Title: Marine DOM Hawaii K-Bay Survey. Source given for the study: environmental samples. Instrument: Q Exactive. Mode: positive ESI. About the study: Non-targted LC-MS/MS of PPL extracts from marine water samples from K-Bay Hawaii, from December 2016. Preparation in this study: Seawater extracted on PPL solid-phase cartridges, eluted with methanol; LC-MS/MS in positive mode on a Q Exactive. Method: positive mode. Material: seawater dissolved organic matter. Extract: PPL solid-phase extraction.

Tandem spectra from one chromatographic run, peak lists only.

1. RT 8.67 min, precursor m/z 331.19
81.070 Th / 7
91.054 Th / 9
93.070 Th / 8
95.086 Th / 12
107.085 Th / 11
109.101 Th / 9
119.086 Th / 8
157.101 Th / 12
163.111 Th / 5
177.090 Th / 7
203.106 Th / 7
208.127 Th / 7
211.111 Th / 7
217.124 Th / 6
267.140 Th / 6
271.169 Th / 6
285.183 Th / 14
313.179 Th / 28
314.182 Th / 8
331.189 Th / 100

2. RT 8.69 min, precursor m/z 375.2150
78.026 Th / 5
88.862 Th / 5
90.977 Th / 8
99.043 Th / 7
105.070 Th / 6
119.085 Th / 12
123.080 Th / 6
133.101 Th / 7
145.101 Th / 8
148.829 Th / 6
157.101 Th / 6
159.117 Th / 9
162.099 Th / 5
184.121 Th / 6
189.090 Th / 7
233.184 Th / 6
331.191 Th / 6
357.208 Th / 11
359.188 Th / 7
375.215 Th / 100

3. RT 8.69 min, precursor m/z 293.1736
76.065 Th / 9
87.044 Th / 12
90.977 Th / 16
95.086 Th / 18
96.130 Th / 12
107.085 Th / 18
109.065 Th / 13
119.086 Th / 21
121.102 Th / 12
123.080 Th / 11
123.116 Th / 11
133.101 Th / 26
135.081 Th / 12
137.096 Th / 11
145.100 Th / 20
147.117 Th / 20
175.075 Th / 12
175.113 Th / 23
194.159 Th / 11
233.153 Th / 12
257.154 Th / 12
258.157 Th / 12
261.145 Th / 14
275.164 Th / 17
275.200 Th / 16
285.968 Th / 11
293.173 Th / 100

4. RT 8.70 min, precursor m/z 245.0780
79.985 Th / 1
81.070 Th / 2
83.086 Th / 1
88.076 Th / 2
93.070 Th / 1
109.065 Th / 1
131.086 Th / 2
145.101 Th / 1
157.101 Th / 2
185.096 Th / 1
227.107 Th / 2
228.232 Th / 2
245.079 Th / 100

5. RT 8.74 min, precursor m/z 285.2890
240.232 Th / 54
241.236 Th / 14
245.078 Th / 100
285.290 Th / 32

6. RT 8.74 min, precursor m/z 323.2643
87.044 Th / 18
191.106 Th / 4
205.122 Th / 5
220.868 Th / 4
232.929 Th / 9
245.156 Th / 4
250.939 Th / 6
261.185 Th / 5
262.214 Th / 100
263.217 Th / 32
289.180 Th / 5
307.189 Th / 6
308.242 Th / 5
323.263 Th / 45

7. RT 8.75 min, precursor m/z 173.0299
99.003 Th / 12
100.112 Th / 4
122.019 Th / 64
132.004 Th / 20
150.014 Th / 100
151.018 Th / 4

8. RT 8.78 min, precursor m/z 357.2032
90.977 Th / 100
95.085 Th / 6
97.065 Th / 6
119.086 Th / 5
121.101 Th / 4
143.083 Th / 5
220.935 Th / 78
278.173 Th / 32
288.923 Th / 29
339.228 Th / 7
357.206 Th / 64

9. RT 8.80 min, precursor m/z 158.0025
78.997 Th / 8
90.977 Th / 5
97.008 Th / 41
102.091 Th / 6
106.992 Th / 45
125.003 Th / 100
128.951 Th / 11
130.009 Th / 3
135.945 Th / 5
146.961 Th / 8
153.956 Th / 4

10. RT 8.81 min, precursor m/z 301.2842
240.232 Th / 100
241.236 Th / 23
301.284 Th / 11

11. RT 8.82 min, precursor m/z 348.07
82.945 Th / 4
84.960 Th / 17
91.054 Th / 4
103.007 Th / 7
121.017 Th / 4
197.012 Th / 8
207.033 Th / 13
225.043 Th / 73
226.046 Th / 11
243.054 Th / 23
244.057 Th / 4
251.022 Th / 51
252.026 Th / 7
269.033 Th / 90
270.036 Th / 12
285.184 Th / 5
287.043 Th / 5
303.195 Th / 4
307.048 Th / 100
308.051 Th / 22
313.179 Th / 4
325.059 Th / 61
326.063 Th / 13
331.190 Th / 9

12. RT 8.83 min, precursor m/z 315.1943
93.070 Th / 3
103.007 Th / 9
107.086 Th / 3
121.018 Th / 5
123.080 Th / 3
197.012 Th / 5
207.033 Th / 15
225.044 Th / 73
226.047 Th / 5
243.055 Th / 26
244.057 Th / 3
251.023 Th / 56
252.026 Th / 5
269.033 Th / 100
270.036 Th / 19
280.264 Th / 4
297.150 Th / 5
297.185 Th / 14
315.195 Th / 45

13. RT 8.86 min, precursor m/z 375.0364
130.086 Th / 5
245.078 Th / 100
246.082 Th / 18
357.205 Th / 4

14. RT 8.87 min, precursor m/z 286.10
149.023 Th / 5
197.012 Th / 5
222.992 Th / 8
231.004 Th / 3
241.002 Th / 15
245.078 Th / 100
246.082 Th / 19

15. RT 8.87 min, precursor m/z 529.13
84.960 Th / 7
207.032 Th / 7
225.044 Th / 38
243.054 Th / 11
251.022 Th / 33
269.033 Th / 47
270.036 Th / 6
307.048 Th / 100
308.052 Th / 14
325.059 Th / 55
326.063 Th / 9

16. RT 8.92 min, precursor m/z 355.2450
90.977 Th / 8
109.065 Th / 1
115.916 Th / 1
124.087 Th / 1
149.023 Th / 3
197.010 Th / 1
220.936 Th / 9
225.043 Th / 7
251.023 Th / 6
269.032 Th / 9
288.921 Th / 4
355.246 Th / 100

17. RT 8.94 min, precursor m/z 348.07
84.960 Th / 22
102.970 Th / 3
103.007 Th / 7
121.017 Th / 4
197.012 Th / 8
207.033 Th / 14
215.023 Th / 3
225.044 Th / 83
226.047 Th / 10
243.054 Th / 26
244.059 Th / 3
251.022 Th / 47
252.026 Th / 8
269.033 Th / 85
270.036 Th / 13
287.043 Th / 4
307.048 Th / 100
308.051 Th / 22
325.059 Th / 56
326.063 Th / 13
348.075 Th / 4

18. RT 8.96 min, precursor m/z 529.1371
84.960 Th / 7
207.033 Th / 6
225.044 Th / 34
226.047 Th / 3
243.054 Th / 11
251.023 Th / 29
252.025 Th / 4
269.033 Th / 50
270.037 Th / 6
307.048 Th / 100
308.052 Th / 17
325.059 Th / 56
326.063 Th / 10
348.076 Th / 4

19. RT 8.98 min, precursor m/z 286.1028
149.023 Th / 4
197.012 Th / 4
222.991 Th / 6
241.002 Th / 11
245.078 Th / 100
246.082 Th / 20

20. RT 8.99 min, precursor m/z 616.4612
99.080 Th / 3
101.096 Th / 4
115.075 Th / 11
117.091 Th / 100
118.094 Th / 6
175.133 Th / 38
176.136 Th / 4
233.175 Th / 14
291.216 Th / 4
447.347 Th / 10

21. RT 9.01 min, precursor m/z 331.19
114.055 Th / 8
156.066 Th / 100
184.060 Th / 8
230.139 Th / 19
331.189 Th / 25

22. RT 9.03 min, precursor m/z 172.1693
88.076 Th / 15
99.003 Th / 11
100.112 Th / 3
102.091 Th / 8
109.101 Th / 3
122.019 Th / 62
125.961 Th / 4
130.061 Th / 6
130.966 Th / 7
132.004 Th / 22
148.977 Th / 15
150.014 Th / 100
172.170 Th / 72

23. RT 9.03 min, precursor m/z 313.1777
81.070 Th / 3
83.040 Th / 2
105.070 Th / 2
112.058 Th / 2
119.085 Th / 2
121.101 Th / 2
131.011 Th / 2
143.035 Th / 2
149.024 Th / 2
157.101 Th / 2
161.132 Th / 2
179.176 Th / 2
273.145 Th / 3
313.176 Th / 100

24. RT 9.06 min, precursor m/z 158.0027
78.997 Th / 8
90.977 Th / 7
97.008 Th / 44
102.091 Th / 6
106.992 Th / 40
125.003 Th / 100
128.951 Th / 10
135.945 Th / 5
146.961 Th / 8
148.019 Th / 4
153.956 Th / 4

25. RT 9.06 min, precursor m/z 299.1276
95.049 Th / 5
95.086 Th / 6
99.092 Th / 5
100.076 Th / 11
107.086 Th / 6
109.101 Th / 6
111.081 Th / 5
119.086 Th / 4
121.065 Th / 5
121.101 Th / 5
133.101 Th / 6
157.100 Th / 6
187.148 Th / 6
197.133 Th / 7
253.074 Th / 8
254.246 Th / 6
271.084 Th / 8
282.278 Th / 7
299.125 Th / 100

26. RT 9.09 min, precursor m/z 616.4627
101.096 Th / 3
115.075 Th / 15
117.091 Th / 100
118.094 Th / 10
175.133 Th / 39
176.137 Th / 3
233.175 Th / 15
447.345 Th / 5

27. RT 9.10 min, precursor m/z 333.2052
81.070 Th / 28
85.065 Th / 9
91.054 Th / 10
95.086 Th / 35
107.086 Th / 37
109.101 Th / 30
119.086 Th / 47
121.101 Th / 26
123.080 Th / 9
123.117 Th / 13
131.085 Th / 13
133.100 Th / 14
135.081 Th / 9
135.117 Th / 10
145.101 Th / 10
147.116 Th / 15
159.117 Th / 11
171.117 Th / 12
175.111 Th / 14
183.118 Th / 8
185.132 Th / 14
194.115 Th / 11
213.163 Th / 9
227.146 Th / 10
255.173 Th / 10
269.191 Th / 10
271.169 Th / 15
273.149 Th / 10
279.231 Th / 17
287.200 Th / 29
289.179 Th / 9
298.186 Th / 9
299.165 Th / 16
315.195 Th / 31
317.175 Th / 26
333.205 Th / 100

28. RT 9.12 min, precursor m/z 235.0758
105.034 Th / 100
106.037 Th / 7
170.958 Th / 5
175.148 Th / 4
177.055 Th / 11
179.106 Th / 7
212.964 Th / 10
235.075 Th / 34

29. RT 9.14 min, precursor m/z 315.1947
81.070 Th / 7
87.044 Th / 3
91.926 Th / 4
93.070 Th / 6
95.086 Th / 8
97.065 Th / 4
107.085 Th / 4
109.101 Th / 7
119.086 Th / 19
121.101 Th / 8
133.101 Th / 6
135.117 Th / 4
139.076 Th / 5
145.101 Th / 7
150.135 Th / 3
159.117 Th / 14
163.076 Th / 5
173.133 Th / 5
185.133 Th / 5
200.114 Th / 4
209.133 Th / 5
211.147 Th / 4
223.148 Th / 4
237.163 Th / 5
246.946 Th / 4
251.179 Th / 13
269.152 Th / 5
269.190 Th / 8
271.051 Th / 4
279.174 Th / 7
296.837 Th / 4
297.184 Th / 100
298.188 Th / 24
306.301 Th / 4
315.195 Th / 73

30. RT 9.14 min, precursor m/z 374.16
84.081 Th / 37
130.086 Th / 100
131.089 Th / 7
297.184 Th / 5
374.164 Th / 7

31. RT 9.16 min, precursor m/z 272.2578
100.076 Th / 78
101.079 Th / 5
104.071 Th / 3
254.248 Th / 8
272.258 Th / 100

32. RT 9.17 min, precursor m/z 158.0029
78.997 Th / 10
90.977 Th / 11
97.008 Th / 43
102.091 Th / 9
106.992 Th / 45
125.003 Th / 100
128.951 Th / 12
135.945 Th / 6
146.961 Th / 9
148.018 Th / 3
153.956 Th / 5

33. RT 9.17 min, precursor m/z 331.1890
81.070 Th / 13
85.065 Th / 6
91.055 Th / 7
95.086 Th / 10
98.984 Th / 12
119.086 Th / 13
121.100 Th / 8
133.101 Th / 7
179.105 Th / 7
201.126 Th / 8
208.127 Th / 8
208.147 Th / 8
248.166 Th / 11
267.173 Th / 10
271.171 Th / 10
285.186 Th / 10
286.187 Th / 11
291.213 Th / 7
313.179 Th / 42
314.181 Th / 9
331.189 Th / 100

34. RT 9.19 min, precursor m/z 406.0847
246.146 Th / 20
247.149 Th / 6
248.162 Th / 7
264.155 Th / 8
278.172 Th / 100
279.176 Th / 20

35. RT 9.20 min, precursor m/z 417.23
85.065 Th / 4
90.977 Th / 8
91.951 Th / 3
95.085 Th / 5
104.099 Th / 4
111.066 Th / 3
119.085 Th / 5
143.084 Th / 4
159.080 Th / 4
210.936 Th / 4
215.105 Th / 4
236.150 Th / 5
357.204 Th / 52
358.206 Th / 18
417.225 Th / 100

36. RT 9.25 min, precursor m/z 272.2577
100.076 Th / 77
101.079 Th / 5
104.071 Th / 3
254.248 Th / 8
272.258 Th / 100

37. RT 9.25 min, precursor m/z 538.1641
83.049 Th / 5
109.065 Th / 6
137.097 Th / 5
147.987 Th / 4
159.117 Th / 10
171.116 Th / 8
189.020 Th / 5
207.137 Th / 6
214.133 Th / 6
215.142 Th / 10
216.145 Th / 4
217.156 Th / 6
226.265 Th / 4
247.134 Th / 5
255.140 Th / 5
255.174 Th / 5
255.218 Th / 5
297.184 Th / 7
298.193 Th / 17
299.195 Th / 6
382.746 Th / 6
403.197 Th / 5
425.097 Th / 23
426.100 Th / 19
443.108 Th / 100
444.112 Th / 24
461.204 Th / 5

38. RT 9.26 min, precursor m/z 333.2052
81.070 Th / 15
85.065 Th / 8
93.070 Th / 16
95.086 Th / 30
97.065 Th / 8
98.984 Th / 15
107.085 Th / 14
109.065 Th / 13
109.101 Th / 15
119.086 Th / 8
121.101 Th / 13
123.080 Th / 13
127.111 Th / 8
133.101 Th / 22
135.081 Th / 9
151.112 Th / 8
157.101 Th / 8
163.075 Th / 8
173.096 Th / 9
177.092 Th / 8
179.106 Th / 10
183.116 Th / 11
185.133 Th / 14
189.128 Th / 10
194.115 Th / 12
213.127 Th / 9
221.117 Th / 8
255.174 Th / 7
271.168 Th / 10
287.200 Th / 9
297.187 Th / 12
299.162 Th / 8
315.161 Th / 9
315.195 Th / 44
317.175 Th / 28
333.204 Th / 100

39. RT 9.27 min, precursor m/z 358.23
81.953 Th / 1
90.977 Th / 1
95.086 Th / 1
107.085 Th / 1
121.102 Th / 1
145.102 Th / 1
157.101 Th / 1
185.191 Th / 1
199.111 Th / 1
220.199 Th / 1
271.169 Th / 1
327.158 Th / 1
340.230 Th / 2
341.171 Th / 1
341.212 Th / 1
342.197 Th / 2
343.203 Th / 1
358.229 Th / 100

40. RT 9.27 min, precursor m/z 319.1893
80.948 Th / 7
81.070 Th / 6
91.054 Th / 7
93.069 Th / 6
95.049 Th / 4
95.086 Th / 7
107.085 Th / 8
109.101 Th / 5
113.060 Th / 43
114.063 Th / 9
119.085 Th / 7
121.101 Th / 10
123.080 Th / 5
131.086 Th / 5
133.101 Th / 6
145.100 Th / 7
215.142 Th / 5
217.121 Th / 5
255.173 Th / 5
259.169 Th / 5
273.184 Th / 7
301.178 Th / 19
301.214 Th / 9
319.194 Th / 100
